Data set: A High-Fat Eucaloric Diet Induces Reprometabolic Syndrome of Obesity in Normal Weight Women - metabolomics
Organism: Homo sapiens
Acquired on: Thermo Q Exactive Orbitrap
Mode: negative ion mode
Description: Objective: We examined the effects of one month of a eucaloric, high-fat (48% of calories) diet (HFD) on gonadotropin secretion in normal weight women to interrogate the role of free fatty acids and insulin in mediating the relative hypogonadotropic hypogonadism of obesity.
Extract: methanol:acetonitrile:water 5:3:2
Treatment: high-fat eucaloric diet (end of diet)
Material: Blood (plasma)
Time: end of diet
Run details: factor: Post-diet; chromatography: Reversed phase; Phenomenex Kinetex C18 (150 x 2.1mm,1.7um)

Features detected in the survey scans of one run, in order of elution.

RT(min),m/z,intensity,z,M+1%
0.59,127.039,4.8e4,-,-
0.59,170.056,4.5e4,-,-
0.59,236.971,4.0e4,-,-
0.59,134.046,3.7e4,-,-
0.59,116.024,3.7e4,-,-
0.59,94.028,3.6e4,-,-
0.59,233.031,3.6e4,-,-
0.60,177.033,2.6e5,-,-
0.60,171.077,2.5e5,-,-
0.60,150.889,2.2e5,-,-
0.60,181.050,1.5e5,-,-
0.60,187.097,1.4e5,-,-
0.60,84.989,8.8e4,-,-
0.60,144.011,8.0e4,-,-
0.60,152.937,5.2e4,-,-
0.60,176.983,3.4e4,-,-
0.60,156.066,3.4e4,-,-
0.61,255.088,2.7e5,-,-
0.61,194.905,2.1e5,-,-
0.61,160.892,1.5e5,-,-
0.61,159.893,1.4e5,-,-
0.61,95.979,1.2e5,-,-
0.61,260.999,1.0e5,-,-
0.61,244.998,8.7e4,-,-
0.61,161.893,8.6e4,-,-
0.61,164.895,8.0e4,-,-
0.61,158.892,7.5e4,-,-
0.61,630.992,6.3e4,-,-
0.61,162.967,5.1e4,-,-
0.61,154.946,5.0e4,-,-
0.61,634.998,4.9e4,-,-
0.61,237.871,2.8e4,-,-
0.61,234.872,2.4e4,-,-
0.61,172.957,3.8e5,-,-
0.61,346.011,2.2e5,1,13
0.61,331.995,1.6e5,-,-
0.61,76.969,1.3e5,-,-
0.61,383.967,1.1e5,-,-
0.61,96.976,8.9e4,-,-
0.61,100.984,5.7e4,-,-
0.61,84.950,5.5e4,-,-
0.61,150.022,5.2e4,-,-
0.61,173.957,3.9e4,-,-
0.61,276.988,2.8e4,-,-
0.62,121.028,2.8e5,-,-
0.63,230.992,4.3e4,-,-
0.63,418.043,3.2e4,-,-
0.63,391.032,2.7e4,-,-
0.63,203.020,3.1e5,-,-
0.63,146.058,2.6e5,-,-
0.63,167.043,2.6e5,-,-
0.63,243.039,1.3e5,-,-
0.63,292.059,1.2e5,-,-
0.63,205.017,1.1e5,-,-
0.63,411.004,9.6e4,-,-
0.63,265.021,7.2e4,-,-
0.63,79.956,6.1e4,-,-
0.63,274.141,5.1e4,-,-
0.63,249.020,5.0e4,-,-
0.63,430.063,4.4e4,-,-
0.63,144.029,3.2e4,-,-
0.63,232.987,1.9e4,-,-
0.64,311.110,3.5e5,-,-
0.64,313.113,3.5e5,-,-
0.64,304.071,3.1e5,-,-
0.64,213.017,2.2e5,-,-
0.64,323.110,1.9e5,-,-
0.64,120.011,1.9e5,-,-
0.64,213.049,1.4e5,-,-
0.64,247.023,1.2e5,-,-
0.64,222.062,7.0e4,-,-
0.64,355.136,5.8e4,-,-
0.64,186.038,4.6e4,-,-
0.64,156.027,4.0e4,-,-
0.64,253.057,3.6e4,-,-
0.64,210.065,3.4e4,-,-
0.64,269.088,3.2e5,1,10
0.64,278.982,2.9e5,1,10
0.64,310.115,2.6e5,-,-
0.64,159.029,2.3e5,-,-
0.64,125.023,2.2e5,-,-
0.64,95.012,2.1e5,-,-
0.64,175.024,2.0e5,-,-
0.64,193.035,1.6e5,-,-
0.64,299.098,1.0e5,-,-
0.64,83.012,9.9e4,-,-
0.64,141.018,9.7e4,-,-
0.64,434.107,8.9e4,-,-
0.64,344.075,7.7e4,-,-
0.64,300.076,7.6e4,-,-
0.64,357.104,7.5e4,-,-
0.64,353.062,7.1e4,-,-
0.64,461.086,6.6e4,-,-
0.64,271.067,6.2e4,-,-
0.64,97.028,6.0e4,-,-
0.64,395.096,4.3e4,-,-
0.64,287.086,4.2e4,-,-
0.64,424.032,4.0e4,-,-
0.64,550.048,3.7e4,-,-
0.64,255.072,2.9e4,-,-
0.64,282.083,2.3e4,-,-
0.64,140.034,2.1e4,-,-
0.65,178.050,3.9e5,-,-
0.65,85.028,3.5e5,-,-
0.65,117.018,2.3e5,-,-
0.65,223.046,2.2e5,-,-
0.65,99.007,1.1e5,-,-
0.65,237.061,7.9e4,-,-
0.65,347.108,7.9e4,-,-
0.65,353.561,7.6e4,-,-
0.65,381.102,7.1e4,-,-
0.65,139.983,6.5e4,-,-
0.65,321.081,6.2e4,-,-
0.65,307.115,5.9e4,-,-
0.65,254.044,5.7e4,-,-
0.65,443.593,5.6e4,-,-
0.65,261.060,5.1e4,-,-
0.65,99.044,5.0e4,-,-
0.65,341.109,4.6e4,-,-
0.65,226.057,4.6e4,-,-
0.65,464.058,4.4e4,-,-
0.65,218.067,4.3e4,-,-
0.65,261.979,4.2e4,-,-
0.65,296.099,3.8e4,-,-
0.65,296.110,3.7e4,-,-
0.65,242.052,2.4e4,-,-
0.65,102.055,3.7e5,-,-
0.65,188.986,2.7e5,-,-
0.65,304.000,1.5e5,-,-
0.65,151.060,9.7e4,-,-
0.65,282.120,9.3e4,-,-
0.65,201.038,8.5e4,-,-
0.65,132.065,6.3e4,-,-
0.65,157.036,5.0e4,-,-
0.65,217.047,4.8e4,-,-
0.66,367.106,3.3e5,1,15
0.66,85.003,2.8e5,-,-
0.66,306.167,9.1e4,-,-
0.66,366.109,8.7e4,-,-
0.66,340.162,7.8e4,-,-
0.66,176.092,6.9e4,-,-
0.66,162.076,5.7e4,-,-
0.66,399.096,3.3e4,-,-
0.66,382.980,3.1e4,-,-
0.67,206.103,2.9e5,1,10
0.67,220.119,2.4e5,-,-
0.67,199.037,2.0e5,-,-
0.67,196.074,9.1e4,-,-
0.67,142.050,8.4e4,-,-
0.67,222.098,6.1e4,-,-
0.67,139.000,4.1e4,-,-
0.67,227.104,4.1e4,-,-
0.67,200.054,3.0e4,-,-
0.67,151.025,2.1e5,-,-
0.67,173.092,2.0e5,-,-
0.67,134.027,8.4e4,-,-
0.67,207.051,4.6e4,-,-
0.67,90.008,2.4e4,-,-
0.68,310.151,2.1e5,-,-
0.68,157.086,1.8e5,-,-
0.68,202.048,1.6e5,-,-
0.68,171.102,1.5e5,-,-
0.68,159.102,1.5e5,-,-
0.68,285.002,1.4e5,1,20
0.68,143.070,1.2e5,-,-
0.68,241.999,1.1e5,-,-
0.68,198.075,1.1e5,-,-
0.68,238.025,1.0e5,-,-
0.68,467.064,9.4e4,-,-
0.68,403.069,8.3e4,-,-
0.68,145.086,6.9e4,-,-
0.68,169.086,6.7e4,-,-
0.68,221.066,6.5e4,-,-
0.68,277.074,6.4e4,-,-
0.68,334.126,5.7e4,-,-
0.68,150.039,5.2e4,-,-
0.68,137.023,5.1e4,-,-
0.68,205.052,4.5e4,-,-
0.68,129.066,3.8e4,-,-
0.68,122.024,3.3e4,-,-
0.68,187.097,3.2e4,-,-
0.68,489.043,3.1e4,-,-
0.68,141.091,3.0e4,-,-
0.68,155.070,2.8e4,-,-
0.68,463.094,2.7e4,-,-
0.68,115.075,3.3e5,-,-
0.68,283.994,2.2e5,-,-
0.68,100.932,1.6e5,-,-
0.68,134.046,1.4e5,-,-
0.68,313.053,1.1e5,1,23
0.68,153.016,1.0e5,-,-
0.68,156.022,8.3e4,-,-
0.68,116.971,8.0e4,-,-
0.68,171.048,7.4e4,-,-
0.68,488.035,5.0e4,-,-
0.68,142.995,4.1e4,-,-
0.68,509.094,3.7e4,-,-
0.68,221.082,3.3e4,-,-
0.68,121.030,3.2e4,-,-
0.68,417.085,2.7e4,-,-
0.68,67.029,2.6e4,-,-
0.68,127.075,2.4e4,-,-
0.68,321.004,2.1e4,-,-
0.68,245.028,1.8e4,-,-
0.69,381.978,2.3e5,-,-
0.69,143.915,2.2e5,-,-
0.69,130.943,1.8e5,-,-
0.69,321.966,1.8e5,1,15
0.69,283.030,6.6e4,-,-
0.69,150.889,6.3e4,-,-
0.69,160.061,4.1e4,-,-
0.69,154.927,3.7e4,-,-
0.69,118.968,3.6e4,-,-
0.69,546.040,3.6e4,-,-
0.69,93.000,3.4e4,-,-
0.69,294.994,3.1e4,-,-
0.69,144.915,2.9e4,-,-
0.69,118.898,2.9e4,-,-
0.69,630.992,2.8e4,-,-
0.69,133.040,2.7e4,-,-
0.69,176.993,2.6e4,-,-
0.69,125.071,2.6e4,-,-
0.69,128.971,2.5e4,-,-
0.69,330.034,2.4e4,-,-
0.69,347.014,2.4e4,-,-
0.69,96.055,2.2e4,-,-
0.69,131.943,2.1e4,-,-
0.69,142.019,2.1e4,-,-
0.69,108.055,2.0e4,-,-
0.69,169.017,1.7e4,-,-
0.69,160.935,5.9e4,-,-
0.69,105.044,5.4e4,-,-
0.69,161.099,3.4e4,-,-
0.69,113.059,3.2e4,-,-
0.69,383.988,2.9e4,-,-
0.69,155.058,2.6e4,-,-
0.69,178.972,2.4e4,-,-
0.69,124.039,2.3e4,-,-
0.69,132.945,2.3e4,-,-
0.69,361.959,2.2e4,-,-
0.69,401.954,1.9e4,-,-
0.69,332.999,1.8e4,-,-
0.69,174.076,1.7e4,-,-
0.70,85.039,1.7e5,-,-
0.70,99.055,2.9e4,-,-
0.71,183.077,1.2e4,-,-
0.71,176.043,1.1e5,-,-
0.71,325.982,4.4e4,-,-
0.71,212.021,3.8e4,-,-
0.71,198.954,3.6e4,-,-
0.71,369.983,3.0e4,-,-
0.71,79.029,2.8e4,-,-
0.71,403.960,2.6e4,-,-
0.71,152.886,2.3e4,-,-
0.71,286.006,1.9e4,-,-
0.71,92.973,1.8e4,-,-
0.71,344.956,1.8e4,-,-
0.71,116.920,1.5e4,-,-
0.71,258.922,1.4e4,-,-
0.71,122.032,1.4e4,-,-
0.71,330.919,1.3e4,-,-
0.71,110.071,1.3e4,-,-
0.71,117.003,1.3e4,-,-
0.71,144.056,1.2e4,-,-
0.72,108.995,3.3e5,-,-
0.72,99.005,9.6e4,-,-
0.72,92.927,7.1e4,-,-
0.72,74.960,5.6e4,-,-
0.72,186.973,4.0e4,-,-
0.72,138.986,3.3e4,-,-
0.72,187.905,2.2e4,-,-
0.72,76.957,2.1e4,-,-
0.72,88.976,2.1e4,-,-
0.72,187.010,1.9e4,-,-
0.72,351.013,1.8e4,-,-
0.72,109.995,1.6e4,-,-
0.72,80.973,1.5e4,-,-
0.72,130.094,1.2e4,-,-
0.73,368.986,1.6e4,-,-
0.75,216.853,9.0e4,-,-
0.75,148.988,6.0e4,-,-
0.75,217.854,2.5e4,-,-
0.75,461.965,2.3e4,-,-
0.75,273.891,2.3e4,-,-
0.75,404.968,2.1e4,-,-
0.75,187.072,2.0e4,-,-
0.75,129.018,2.0e4,-,-
0.75,177.902,1.3e4,-,-
0.75,465.971,1.3e4,-,-
0.75,161.056,9.6e3,-,-
0.75,176.894,9.1e3,-,-
0.76,195.905,2.2e5,-,-
0.76,196.902,4.4e4,-,-
0.76,174.886,2.0e4,-,-
0.76,134.959,1.4e4,-,-
0.76,173.998,1.3e4,-,-
0.76,222.976,1.6e4,-,-
0.77,116.923,2.7e4,-,-
0.77,82.016,9.7e3,-,-
0.78,76.969,2.3e5,-,-
0.78,96.976,1.2e5,-,-
0.78,192.911,7.0e4,-,-
0.78,130.956,4.5e4,-,-
0.78,168.910,2.1e4,-,-
0.78,132.953,1.8e4,-,-
0.78,142.061,1.8e4,-,-
0.78,196.910,1.3e4,-,-
0.79,132.922,1.3e5,-,-
0.79,294.831,2.4e4,-,-
0.79,210.900,1.8e4,-,-
0.79,129.018,1.6e4,-,-
0.79,133.922,1.4e4,-,-
0.79,214.939,1.3e4,-,-
0.79,238.025,1.1e4,-,-
0.80,239.871,2.7e4,-,-
0.80,248.054,1.2e4,-,-
0.81,96.976,1.1e5,-,-
0.81,236.870,2.6e4,-,-
0.81,272.861,1.1e4,-,-
0.81,276.055,1.0e4,-,-
0.81,340.796,9.4e3,-,-
0.81,174.946,9.7e4,-,-
0.81,168.077,4.6e4,-,-
0.81,138.889,1.2e4,-,-
0.81,132.090,1.2e4,-,-
0.81,131.082,1.1e4,-,-
0.81,212.090,1.0e4,-,-
0.81,269.861,9.2e3,-,-
0.82,226.075,3.2e4,-,-
0.82,211.919,9.4e3,-,-
0.83,100.998,1.2e5,-,-
0.84,186.051,9.2e3,-,-
0.84,116.923,3.0e4,-,-
0.84,116.924,2.5e4,-,-
0.84,120.029,9.5e3,-,-
0.84,162.934,9.4e3,-,-
0.87,166.957,8.5e3,-,-
0.87,208.961,1.7e4,-,-
0.88,172.993,1.7e4,-,-
0.88,131.034,1.1e4,-,-
0.91,212.002,1.5e5,1,8
0.91,150.001,9.9e3,-,-
0.92,145.051,1.6e4,-,-
0.92,104.952,1.2e4,-,-
0.92,365.004,1.1e4,-,-
0.92,147.040,1.0e4,-,-
0.92,137.023,9.3e3,-,-
0.92,187.097,9.2e3,-,-
0.93,177.006,9.9e3,-,-
0.94,96.976,1.1e5,-,-
0.94,174.055,2.8e4,-,-
0.94,290.894,1.0e4,-,-
0.94,163.839,9.8e3,-,-
0.94,130.065,8.4e3,-,-
0.95,208.934,4.8e4,-,-
0.95,99.990,2.2e4,-,-
0.95,127.977,1.2e4,-,-
0.95,138.889,1.1e4,-,-
0.95,276.879,9.7e3,-,-
0.95,143.034,9.4e3,-,-
0.95,165.837,9.4e3,-,-
0.96,118.931,4.3e4,-,-
0.96,116.923,3.2e4,-,-
0.96,242.873,2.8e4,-,-
0.96,161.011,2.1e4,-,-
0.96,166.956,9.9e3,-,-
0.96,142.019,1.1e4,-,-
0.96,198.901,9.9e3,-,-
0.96,142.989,9.7e3,-,-
0.98,150.961,9.4e3,-,-
1.00,234.872,4.0e4,-,-
1.00,230.916,1.7e4,-,-
1.00,153.018,1.7e4,-,-
1.01,126.904,1.6e4,-,-
1.02,131.035,1.8e4,-,-
1.02,198.052,1.3e4,-,-
1.02,176.949,1.0e4,-,-
1.02,159.040,2.5e4,-,-
1.02,169.025,1.3e4,-,-
1.03,92.024,3.8e5,-,-
1.03,127.014,5.3e4,-,-
1.03,97.003,4.7e4,-,-
1.03,168.041,3.6e4,-,-
1.03,235.974,2.9e4,-,-
1.03,112.998,2.9e4,-,-
1.03,109.003,2.8e4,-,-
1.03,81.044,2.3e4,-,-
1.03,84.021,2.2e4,-,-
1.03,106.013,2.2e4,-,-
1.03,203.001,2.2e4,-,-
1.03,206.944,1.9e4,-,-
1.03,162.030,1.8e4,-,-
1.03,196.885,1.5e4,-,-
1.03,144.040,1.5e4,-,-
1.03,123.038,1.4e4,-,-
1.03,126.038,1.4e4,-,-
1.03,195.052,1.4e4,-,-
1.03,159.067,1.3e4,-,-
1.03,142.013,1.3e4,-,-
1.03,158.056,1.2e4,-,-
